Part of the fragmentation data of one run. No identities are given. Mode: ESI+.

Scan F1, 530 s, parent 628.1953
ProductMz = 429.0916 373.0934 371.1021 360.0284 359.0263 358.0728 357.0688 356.0720 355.0711 300.0622 299.0629 297.0805 287.0070 286.0056 285.0114 281.0518 267.0012 225.0443 224.0670 223.0640 207.0317 167.0544
intensity = 10.8 9.5 20.0 11.8 22.4 7.3 15.1 28.5 100.0 15.6 43.5 7.8 8.5 7.9 36.8 16.8 10.0 33.8 14.2 46.1 11.1 10.3

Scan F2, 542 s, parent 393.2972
ProductMz = 393.3003 150.0275 149.0226 137.1360
intensity = 18.6 15.4 100.0 6.2

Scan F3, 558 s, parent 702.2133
ProductMz = 429.0907 372.1027 371.1022 361.0282 360.0302 359.0291 357.0692 356.0717 355.0706 341.0167 301.0599 300.0610 299.0621 297.0840 286.0092 285.0095 281.0518 267.0005 225.0448 224.0638 223.0638 167.0554
intensity = 22.1 9.9 24.6 10.2 14.1 46.1 22.0 25.4 100.0 8.9 7.7 13.9 47.0 9.2 11.1 31.5 15.7 7.9 17.9 8.9 40.1 10.2

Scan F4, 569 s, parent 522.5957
ProductMz = 522.5989 519.4050 261.1511 237.1089 235.1290 139.0769 109.1018 89.0563
intensity = 100.0 4.7 4.7 3.9 5.6 6.1 3.9 7.1

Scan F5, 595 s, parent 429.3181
ProductMz = 429.3206 426.2930 165.0926 131.0753
intensity = 100.0 5.0 11.0 4.9

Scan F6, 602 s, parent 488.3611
ProductMz = 488.3665 181.0805 121.0644
intensity = 100.0 18.3 25.7

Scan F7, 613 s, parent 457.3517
ProductMz = 457.3492 455.3225 223.0949 151.1440 138.0651 123.1161 123.0777 123.0418
intensity = 100.0 7.4 8.2 5.9 5.4 8.7 6.8 11.2

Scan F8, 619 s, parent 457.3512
ProductMz = 457.3494 455.3272 209.0766 99.0451
intensity = 100.0 10.0 5.7 10.7

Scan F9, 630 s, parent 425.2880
ProductMz = 425.2881 423.2305 239.1504 237.1086 223.0893 197.0756 181.0822 133.0876 123.0406 121.0635 119.0895 89.0593
intensity = 100.0 6.0 6.7 10.2 5.6 7.1 6.6 7.3 8.3 11.6 5.6 9.1

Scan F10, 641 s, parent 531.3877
ProductMz = 531.3868 177.1127 123.0800
intensity = 100.0 5.3 6.4

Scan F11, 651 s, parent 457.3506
ProductMz = 457.3484 255.1226 97.0652
intensity = 100.0 5.1 5.3

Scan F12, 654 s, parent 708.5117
ProductMz = 708.5168 687.4744 665.4607 664.4571 663.4536 609.3965 608.3956 607.3909 553.3331 552.3307 551.3290 497.2745 496.2701 495.2659 440.2145 439.2054 383.1416 333.2847 121.1013
intensity = 10.3 8.1 9.4 42.5 80.3 12.6 45.8 100.0 9.8 35.8 98.5 2.8 25.6 91.5 3.6 15.3 3.1 2.9 2.2

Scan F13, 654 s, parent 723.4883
ProductMz = 687.4402 686.4385 685.4365 665.4608 664.4590 663.4542 609.4010 608.3948 607.3927 553.3417 552.3323 551.3290 497.2729 496.2675 495.2655 440.2076 439.2031
intensity = 3.3 31.4 100.0 5.1 17.3 44.9 5.8 25.0 58.5 3.5 24.7 69.4 3.1 15.5 52.7 3.2 11.7

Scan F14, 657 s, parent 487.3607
ProductMz = 487.3612 485.3447 485.2975 359.2141 233.1916 209.1200 123.0400
intensity = 100.0 7.0 4.5 4.6 7.7 6.7 6.4

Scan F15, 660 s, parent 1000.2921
ProductMz = 447.1200 446.1194 445.1204 430.0883 429.0873 373.0880 372.1034 371.1006 360.0237 359.0292 357.0662 356.0695 355.0699 341.0171 300.0627 299.0597 297.0828 285.0092 281.0499 225.0431 223.0620 149.0429
intensity = 10.8 14.4 22.3 19.0 51.4 10.1 19.8 49.7 13.2 32.4 29.8 49.4 100.0 10.7 13.2 41.5 14.6 17.2 10.8 16.3 10.0 10.0

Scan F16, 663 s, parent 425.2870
ProductMz = 425.2896 423.1913 255.1187 237.1109 209.0781 181.0538
intensity = 100.0 6.0 6.2 9.7 6.0 5.2

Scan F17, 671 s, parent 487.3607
ProductMz = 487.3613 485.3206 251.0839 237.1121 233.1880 177.1153 133.0863 121.0620
intensity = 100.0 4.7 3.8 4.6 6.0 4.3 3.8 4.6

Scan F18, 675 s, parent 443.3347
ProductMz = 443.3357 315.1802 237.1080 233.1905 165.0924 133.0870 121.0651
intensity = 100.0 7.9 3.6 5.9 3.2 4.4 10.9

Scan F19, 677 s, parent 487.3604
ProductMz = 487.3602 277.2154 181.0837 135.1196
intensity = 100.0 6.1 4.1 4.2

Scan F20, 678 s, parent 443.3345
ProductMz = 443.3352 315.1804 237.1523 177.0931 147.0831 123.0394 121.0630
intensity = 100.0 6.0 4.0 4.5 9.7 4.7 6.1

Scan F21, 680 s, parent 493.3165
ProductMz = 493.3129 283.1832 123.0832 99.0441
intensity = 100.0 5.2 5.7 6.8

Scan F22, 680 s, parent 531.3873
ProductMz = 531.3874 529.3281 123.0413
intensity = 100.0 6.2 4.2

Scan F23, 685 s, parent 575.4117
ProductMz = 575.4114 573.4048 195.1229 137.0578 121.0615 97.0617
intensity = 100.0 13.7 6.4 7.6 5.7 6.1

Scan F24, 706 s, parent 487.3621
ProductMz = 487.3623 133.0863
intensity = 100.0 4.4

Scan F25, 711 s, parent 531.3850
ProductMz = 531.3865 529.3693 307.1457 233.1911 123.0419
intensity = 100.0 6.8 5.4 5.4 5.4

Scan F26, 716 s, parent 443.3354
ProductMz = 443.3341 441.3248 315.1798 255.1214 233.1929 209.1162 165.0939 121.0646
intensity = 100.0 4.3 3.2 4.6 7.0 3.6 7.0 5.5

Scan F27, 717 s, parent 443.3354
ProductMz = 443.3338 441.2324 315.1858 271.1534 181.0857 165.0903 133.0871 123.0416 121.0626
intensity = 100.0 3.3 3.1 3.8 4.1 7.2 3.8 3.7 3.9

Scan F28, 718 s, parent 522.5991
ProductMz = 522.5965 298.3467 270.3151 251.1319 237.1070 89.0598
intensity = 100.0 3.8 3.4 4.5 5.5 3.6

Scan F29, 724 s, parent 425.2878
ProductMz = 425.2878 423.2296 293.0991 279.1642 237.1122 224.0980 223.0941 183.0665 181.0828 123.0396
intensity = 100.0 7.7 4.9 6.3 10.5 5.8 5.6 6.0 7.0 10.2

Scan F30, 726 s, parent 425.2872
ProductMz = 425.2896 423.1988 311.1456 309.1652 295.1476 237.1127 235.1297 223.0959 221.1075 209.0754 193.0833 137.0534 125.0194 123.0425
intensity = 100.0 8.1 5.0 6.7 5.5 5.9 9.9 5.0 5.1 5.3 5.0 4.8 5.5 7.2

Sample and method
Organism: Homo sapiens
Acquired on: maXis
Run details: treatment: flash freeze; material: urine
Data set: Urine Storage Study 5.16.22
